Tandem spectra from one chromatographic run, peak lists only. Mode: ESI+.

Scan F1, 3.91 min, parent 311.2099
strong (>30%): 209.1826 309.2420
medium (5-30%): 142.1346 210.1858 291.2307
weak (<5%): 81.0376 91.0229 95.0555 105.0407 107.0569 109.0729 121.0746 139.0937 145.0765 151.0893 152.1073 223.1989 263.2329

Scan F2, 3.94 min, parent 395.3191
strong (>30%): 377.3080 395.3192
medium (5-30%): 151.0992 152.1055 207.1670 359.2977 375.2929 378.3120 393.3035
weak (<5%): 184.0524 279.1935 376.2958 379.3137

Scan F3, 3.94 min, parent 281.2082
strong (>30%): 165.1166 221.1833 263.1970 281.2086
medium (5-30%): 109.0475 150.0910 151.0964 166.1192 222.1874 235.1995 261.1886 264.1437 264.2006
weak (<5%): 95.0560 119.0585 125.0944 179.1327 181.1608

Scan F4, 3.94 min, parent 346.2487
strong (>30%): 81.0370 91.0229 93.0394 95.0553 105.0413 107.0562 109.0729 119.0584 121.0747 123.0540 125.0690 131.0594 133.0749 135.0551 146.0354 147.0930 149.0722 186.0717

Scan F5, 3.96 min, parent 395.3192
strong (>30%): 377.3082 395.3193
medium (5-30%): 151.0994 279.1931 359.2976 378.3116 393.3022
weak (<5%): 152.1065 375.2921 393.2676

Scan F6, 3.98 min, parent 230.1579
strong (>30%): 86.0649 146.0934
medium (5-30%): 69.0356 81.0377 85.0334 105.0424 109.0730 127.0066 144.0196 167.0507 168.0592 169.0653 196.0539 228.0843
weak (<5%): 87.0690 119.0564 140.0839 141.0468

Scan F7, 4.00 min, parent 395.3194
strong (>30%): 375.2570 377.3088 393.2671 395.3185
medium (5-30%): 149.0466 151.0989 167.0601 184.0530 209.1827 279.1934 333.2426 357.2457 359.2948 376.2554 377.2722 378.3108 393.2216
weak (<5%): 378.2733

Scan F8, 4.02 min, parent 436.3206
strong (>30%): 184.0533 229.1259 269.1602 434.3190
medium (5-30%): 81.0381 95.0556 109.0726 125.0706 149.1082 159.0942 165.1138 173.0969 177.1056 277.2027 407.3195 421.2698 421.3368 422.3003

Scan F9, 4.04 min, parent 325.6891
strong (>30%): 185.0781 187.1018 212.1125 214.1618 227.1363 323.2586
medium (5-30%): 95.0552 184.0520 188.1085 197.0875 213.1194 255.1745 275.1874 276.1857 294.1949 305.2451 323.1724 323.2190

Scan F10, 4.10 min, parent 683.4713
strong (>30%): 353.2203
medium (5-30%): 351.2047 354.2238
weak (<5%): 335.2097 352.2078

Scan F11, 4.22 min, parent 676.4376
strong (>30%): 185.0780 632.4467 676.4376
medium (5-30%): 186.0832 229.0714 230.0789 367.2373 633.4500
weak (<5%): 184.0526 187.0753 231.0813 614.4350 634.4500

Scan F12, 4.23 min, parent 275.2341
strong (>30%): 275.2347
medium (5-30%): 175.1018
weak (<5%): 93.0395 162.0936 176.1043 232.1897 247.2011

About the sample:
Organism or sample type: Amanita protecta
Acquired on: impact HD
Study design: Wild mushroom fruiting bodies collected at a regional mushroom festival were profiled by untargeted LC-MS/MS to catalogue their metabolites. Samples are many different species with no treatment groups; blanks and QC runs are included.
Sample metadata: material: mushroom fruiting body tissue; extract: methanol; setting: wild collected, mushroom festival, rural
Study: Mount Pisgah Mushrooms 2019 Samples
Repository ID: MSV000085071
